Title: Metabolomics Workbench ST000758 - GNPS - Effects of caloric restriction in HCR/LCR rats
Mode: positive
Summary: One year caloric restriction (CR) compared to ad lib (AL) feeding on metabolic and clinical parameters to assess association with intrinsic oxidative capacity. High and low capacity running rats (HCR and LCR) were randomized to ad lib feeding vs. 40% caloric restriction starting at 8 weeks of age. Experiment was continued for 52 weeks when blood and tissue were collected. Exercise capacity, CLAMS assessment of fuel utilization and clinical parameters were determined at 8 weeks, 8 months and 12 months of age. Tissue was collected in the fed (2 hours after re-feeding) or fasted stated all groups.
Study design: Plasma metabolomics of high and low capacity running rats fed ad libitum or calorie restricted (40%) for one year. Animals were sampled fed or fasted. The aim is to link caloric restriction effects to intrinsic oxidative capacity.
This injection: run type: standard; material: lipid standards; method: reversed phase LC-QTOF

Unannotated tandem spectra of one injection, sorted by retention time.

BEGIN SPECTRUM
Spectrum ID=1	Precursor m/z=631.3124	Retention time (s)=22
m/z & Intensity \\
104.9857 & 1143 \\
155.0602 & 3622 \\
173.0706 & 2725 \\
186.9837 & 4793 \\
217.0945 & 6987 \\
244.9397 & 5863 \\
261.1163 & 1546 \\
268.9836 & 10000 \\
345.1339 & 2147 \\
389.1620 & 2908 \\
408.9459 & 1934 \\
432.9836 & 3400 \\
433.1837 & 6386 \\
466.8968 & 3444 \\
477.2037 & 1914 \\
490.9321 & 3444 \\
514.9778 & 4610 \\
605.2405 & 1176 \\
END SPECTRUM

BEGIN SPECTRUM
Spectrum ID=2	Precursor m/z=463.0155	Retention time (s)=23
m/z & Intensity \\
135.0031 & 5693 \\
186.9916 & 1254 \\
217.0067 & 605 \\
217.0795 & 3379 \\
238.9956 & 387 \\
269.0003 & 1846 \\
299.0078 & 10000 \\
299.0826 & 1731 \\
320.9995 & 1195 \\
328.9205 & 756 \\
381.0872 & 3093 \\
402.9102 & 1339 \\
403.0018 & 1172 \\
END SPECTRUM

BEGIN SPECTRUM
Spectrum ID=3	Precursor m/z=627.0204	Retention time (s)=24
m/z & Intensity \\
104.9946 & 382 \\
135.0019 & 1835 \\
186.9935 & 2294 \\
217.0028 & 549 \\
217.0800 & 1556 \\
268.9991 & 4046 \\
299.0096 & 8563 \\
299.0741 & 1934 \\
344.9795 & 461 \\
381.0950 & 2184 \\
463.0117 & 4279 \\
514.9998 & 564 \\
545.0126 & 3957 \\
545.0970 & 2901 \\
561.2534 & 883 \\
596.9526 & 304 \\
627.0184 & 10000 \\
END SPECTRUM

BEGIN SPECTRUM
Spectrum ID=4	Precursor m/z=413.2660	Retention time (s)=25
m/z & Intensity \\
104.9913 & 490 \\
128.9574 & 325 \\
187.0000 & 662 \\
204.9125 & 315 \\
248.9664 & 312 \\
248.9850 & 208 \\
249.0061 & 417 \\
262.9861 & 1223 \\
292.9948 & 603 \\
300.0797 & 305 \\
301.1422 & 535 \\
311.0096 & 233 \\
330.9741 & 1121 \\
331.0139 & 640 \\
344.9839 & 887 \\
352.8889 & 165 \\
352.9658 & 331 \\
413.2666 & 10000 \\
END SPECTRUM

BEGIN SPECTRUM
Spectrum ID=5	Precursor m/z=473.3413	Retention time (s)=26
m/z & Intensity \\
128.9580 & 156 \\
226.9847 & 620 \\
248.9972 & 866 \\
260.9602 & 222 \\
304.9739 & 479 \\
346.9815 & 256 \\
368.9803 & 791 \\
385.0135 & 808 \\
385.1621 & 1615 \\
413.0018 & 2231 \\
473.3423 & 10000 \\
END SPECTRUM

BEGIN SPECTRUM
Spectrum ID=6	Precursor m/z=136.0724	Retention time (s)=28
m/z & Intensity \\
65.0409 & 1340 \\
109.0082 & 1638 \\
119.0365 & 604 \\
136.0746 & 10000 \\
END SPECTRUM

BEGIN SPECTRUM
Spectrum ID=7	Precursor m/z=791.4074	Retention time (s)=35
m/z & Intensity \\
105.0708 & 827 \\
121.0654 & 474 \\
267.1233 & 1124 \\
268.1274 & 480 \\
387.1811 & 10000 \\
388.1846 & 9448 \\
404.2076 & 5400 \\
405.2109 & 5396 \\
END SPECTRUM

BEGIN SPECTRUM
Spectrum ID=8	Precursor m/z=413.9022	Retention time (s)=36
m/z & Intensity \\
88.1134 & 10000 \\
100.1107 & 917 \\
102.1225 & 463 \\
105.0694 & 3288 \\
133.1071 & 529 \\
149.0207 & 1677 \\
174.1486 & 2419 \\
193.1268 & 2546 \\
221.1161 & 1873 \\
276.9307 & 1525 \\
285.1336 & 3093 \\
337.2363 & 3154 \\
371.9905 & 2651 \\
397.3123 & 913 \\
END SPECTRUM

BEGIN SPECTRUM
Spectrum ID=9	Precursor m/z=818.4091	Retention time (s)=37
m/z & Intensity \\
119.0859 & 1074 \\
281.1384 & 555 \\
387.1800 & 2588 \\
404.2064 & 1473 \\
415.2117 & 10000 \\
432.2387 & 5166 \\
818.4106 & 2393 \\
END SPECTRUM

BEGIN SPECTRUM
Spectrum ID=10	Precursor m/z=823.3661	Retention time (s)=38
m/z & Intensity \\
409.1625 & 2175 \\
437.1927 & 10000 \\
823.3646 & 2505 \\
END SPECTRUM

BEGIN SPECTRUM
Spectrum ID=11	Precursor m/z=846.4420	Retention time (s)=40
m/z & Intensity \\
119.0855 & 1036 \\
281.1391 & 514 \\
415.2121 & 10000 \\
432.2381 & 5132 \\
846.4394 & 2380 \\
END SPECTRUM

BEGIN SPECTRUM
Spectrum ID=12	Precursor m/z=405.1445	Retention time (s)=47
m/z & Intensity \\
105.0701 & 3442 \\
106.0732 & 1013 \\
121.0642 & 1100 \\
122.0679 & 885 \\
175.0153 & 395 \\
194.9265 & 385 \\
212.9324 & 314 \\
238.9135 & 794 \\
267.1283 & 388 \\
268.1249 & 868 \\
332.1314 & 865 \\
387.1747 & 359 \\
388.1836 & 10000 \\
405.1466 & 2390 \\
END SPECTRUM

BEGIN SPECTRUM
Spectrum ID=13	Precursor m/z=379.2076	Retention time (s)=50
m/z & Intensity \\
149.0243 & 995 \\
154.9344 & 674 \\
172.9418 & 1737 \\
196.9425 & 433 \\
214.9536 & 10000 \\
232.9639 & 2283 \\
256.9625 & 2295 \\
257.0004 & 775 \\
257.9723 & 374 \\
258.9578 & 2688 \\
274.9767 & 936 \\
275.0116 & 1448 \\
276.9732 & 736 \\
318.9623 & 353 \\
319.0032 & 696 \\
319.1511 & 416 \\
362.2900 & 443 \\
379.2107 & 499 \\
END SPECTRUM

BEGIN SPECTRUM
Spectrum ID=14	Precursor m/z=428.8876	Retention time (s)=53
m/z & Intensity \\
75.0033 & 450 \\
88.1135 & 244 \\
98.9852 & 5889 \\
119.0906 & 680 \\
176.9711 & 276 \\
208.9544 & 4878 \\
282.9842 & 349 \\
318.9238 & 7324 \\
318.9493 & 1113 \\
368.9465 & 798 \\
369.0522 & 1595 \\
369.2017 & 4290 \\
387.1970 & 1226 \\
428.8893 & 10000 \\
END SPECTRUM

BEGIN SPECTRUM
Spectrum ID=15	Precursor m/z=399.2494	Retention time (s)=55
m/z & Intensity \\
98.9813 & 482 \\
101.0979 & 287 \\
143.0084 & 256 \\
173.0952 & 263 \\
180.9795 & 441 \\
199.0746 & 1689 \\
213.0541 & 291 \\
214.9487 & 366 \\
256.9633 & 2297 \\
274.9783 & 662 \\
287.1025 & 471 \\
299.1599 & 3193 \\
338.9676 & 4844 \\
339.0401 & 276 \\
356.9783 & 1132 \\
381.3228 & 529 \\
382.2489 & 334 \\
399.2509 & 10000 \\
END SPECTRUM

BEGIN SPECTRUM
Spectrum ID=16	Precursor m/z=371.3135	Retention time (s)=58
m/z & Intensity \\
59.0621 & 9796 \\
83.0864 & 1815 \\
88.1107 & 1557 \\
111.0442 & 839 \\
129.0520 & 754 \\
129.0590 & 1357 \\
147.0635 & 1609 \\
171.1145 & 2083 \\
208.9304 & 2303 \\
241.0815 & 2473 \\
249.0318 & 1885 \\
267.0015 & 1301 \\
268.2612 & 10000 \\
268.9759 & 1959 \\
298.9885 & 2294 \\
335.2155 & 2188 \\
354.3462 & 5248 \\
371.3117 & 3324 \\
END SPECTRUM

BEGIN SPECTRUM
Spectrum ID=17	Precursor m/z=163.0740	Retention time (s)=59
m/z & Intensity \\
51.0259 & 1002 \\
77.0400 & 5801 \\
79.0539 & 356 \\
91.0550 & 526 \\
102.9700 & 915 \\
105.0331 & 10000 \\
117.0707 & 325 \\
163.0752 & 6963 \\
END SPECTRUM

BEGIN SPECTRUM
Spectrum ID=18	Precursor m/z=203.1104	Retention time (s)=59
m/z & Intensity \\
82.9977 & 5078 \\
101.0084 & 10000 \\
111.0055 & 2081 \\
119.0179 & 2156 \\
143.0203 & 1576 \\
143.0549 & 4812 \\
161.0687 & 3730 \\
162.0033 & 419 \\
185.0658 & 448 \\
186.1301 & 898 \\
187.1230 & 901 \\
END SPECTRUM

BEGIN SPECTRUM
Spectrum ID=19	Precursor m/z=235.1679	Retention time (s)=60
m/z & Intensity \\
57.0732 & 720 \\
98.9747 & 796 \\
132.8835 & 132 \\
137.0966 & 402 \\
157.0159 & 96 \\
179.1072 & 3169 \\
217.0353 & 224 \\
217.1205 & 562 \\
218.1137 & 1013 \\
235.1675 & 10000 \\
END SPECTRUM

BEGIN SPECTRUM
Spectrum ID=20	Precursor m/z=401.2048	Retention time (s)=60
m/z & Intensity \\
59.0629 & 10000 \\
88.1155 & 1418 \\
89.1143 & 1309 \\
214.9560 & 1525 \\
274.9792 & 1294 \\
281.0006 & 872 \\
289.0651 & 2946 \\
296.9588 & 2389 \\
314.9668 & 2154 \\
340.9743 & 960 \\
341.0342 & 1921 \\
366.2934 & 2653 \\
383.3321 & 2036 \\
END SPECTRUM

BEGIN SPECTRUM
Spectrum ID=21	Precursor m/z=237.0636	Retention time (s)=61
m/z & Intensity \\
71.9519 & 466 \\
98.9761 & 10000 \\
99.0106 & 450 \\
116.9668 & 419 \\
116.9841 & 1238 \\
134.9589 & 300 \\
158.9964 & 4924 \\
159.0316 & 2783 \\
177.0073 & 1653 \\
177.0469 & 1032 \\
177.0904 & 602 \\
195.0318 & 632 \\
219.0228 & 383 \\
219.0537 & 1312 \\
237.0614 & 498 \\
END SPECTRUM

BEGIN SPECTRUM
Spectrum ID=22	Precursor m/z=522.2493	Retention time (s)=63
m/z & Intensity \\
105.0705 & 2168 \\
119.0483 & 711 \\
129.0562 & 413 \\
265.1053 & 1426 \\
385.1536 & 381 \\
385.1664 & 1077 \\
505.2191 & 10000 \\
522.2453 & 4182 \\
END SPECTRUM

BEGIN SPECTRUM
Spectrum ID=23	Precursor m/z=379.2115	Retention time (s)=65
m/z & Intensity \\
149.0218 & 1881 \\
154.9328 & 914 \\
172.9439 & 1837 \\
196.9438 & 792 \\
214.9538 & 10000 \\
232.9629 & 1792 \\
256.9647 & 2439 \\
256.9998 & 1399 \\
257.9740 & 443 \\
258.9441 & 1235 \\
258.9612 & 1077 \\
274.9764 & 1099 \\
275.0091 & 1522 \\
276.9532 & 1069 \\
293.0202 & 876 \\
318.9579 & 492 \\
319.0209 & 1031 \\
336.9773 & 433 \\
END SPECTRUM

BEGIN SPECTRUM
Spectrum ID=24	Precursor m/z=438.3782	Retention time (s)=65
m/z & Intensity \\
89.0586 & 1469 \\
127.1117 & 321 \\
133.0851 & 1453 \\
149.0214 & 899 \\
211.1855 & 311 \\
239.1468 & 7090 \\
256.9639 & 1829 \\
257.9757 & 344 \\
274.9789 & 749 \\
275.9826 & 671 \\
335.9961 & 392 \\
378.1196 & 277 \\
380.2454 & 417 \\
421.3546 & 5854 \\
438.3751 & 10000 \\
END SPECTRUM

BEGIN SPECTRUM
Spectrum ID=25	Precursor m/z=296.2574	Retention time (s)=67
m/z & Intensity \\
121.0303 & 322 \\
149.0226 & 10000 \\
205.0851 & 950 \\
279.1584 & 1418 \\
296.2555 & 2250 \\
END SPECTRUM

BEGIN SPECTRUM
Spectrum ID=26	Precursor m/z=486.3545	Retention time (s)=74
m/z & Intensity \\
88.1132 & 5659 \\
149.0296 & 719 \\
277.9413 & 491 \\
278.0260 & 327 \\
293.1417 & 269 \\
351.1847 & 221 \\
365.9729 & 300 \\
399.2548 & 863 \\
413.2483 & 239 \\
425.9718 & 243 \\
468.9878 & 510 \\
469.1179 & 340 \\
469.2585 & 170 \\
486.3531 & 10000 \\
END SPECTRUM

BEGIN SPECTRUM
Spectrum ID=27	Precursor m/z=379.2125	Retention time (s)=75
m/z & Intensity \\
98.9761 & 427 \\
149.0238 & 2134 \\
154.9350 & 588 \\
172.9443 & 1710 \\
196.9408 & 809 \\
198.9828 & 363 \\
214.9537 & 10000 \\
214.9929 & 378 \\
216.9561 & 506 \\
232.9647 & 1863 \\
256.9646 & 1898 \\
258.9493 & 3562 \\
274.9375 & 569 \\
274.9801 & 2308 \\
275.0102 & 2207 \\
276.9573 & 1000 \\
276.9809 & 1858 \\
292.9905 & 441 \\
END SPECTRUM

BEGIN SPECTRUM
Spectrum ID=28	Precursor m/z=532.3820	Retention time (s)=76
m/z & Intensity \\
57.0702 & 501 \\
133.0877 & 1284 \\
165.0946 & 452 \\
221.1411 & 174 \\
277.2194 & 2534 \\
403.2303 & 1176 \\
435.3678 & 244 \\
452.3936 & 831 \\
515.3413 & 2571 \\
515.3622 & 4165 \\
532.3800 & 10000 \\
END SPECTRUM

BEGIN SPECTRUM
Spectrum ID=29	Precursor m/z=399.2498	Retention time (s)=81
m/z & Intensity \\
55.0561 & 395 \\
101.0962 & 492 \\
165.1249 & 342 \\
199.0722 & 2321 \\
214.9514 & 293 \\
225.0854 & 300 \\
256.9619 & 952 \\
256.9739 & 320 \\
258.9673 & 643 \\
274.9768 & 536 \\
274.9947 & 331 \\
292.9807 & 342 \\
296.9512 & 344 \\
299.1589 & 3115 \\
338.9704 & 3176 \\
356.9813 & 377 \\
382.2073 & 390 \\
399.2466 & 10000 \\
END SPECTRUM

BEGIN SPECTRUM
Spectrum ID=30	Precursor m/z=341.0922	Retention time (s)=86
m/z & Intensity \\
91.0534 & 451 \\
98.9765 & 627 \\
181.0697 & 424 \\
218.9438 & 466 \\
220.9344 & 468 \\
229.0401 & 1193 \\
236.9745 & 970 \\
247.0654 & 495 \\
341.0922 & 10000 \\
END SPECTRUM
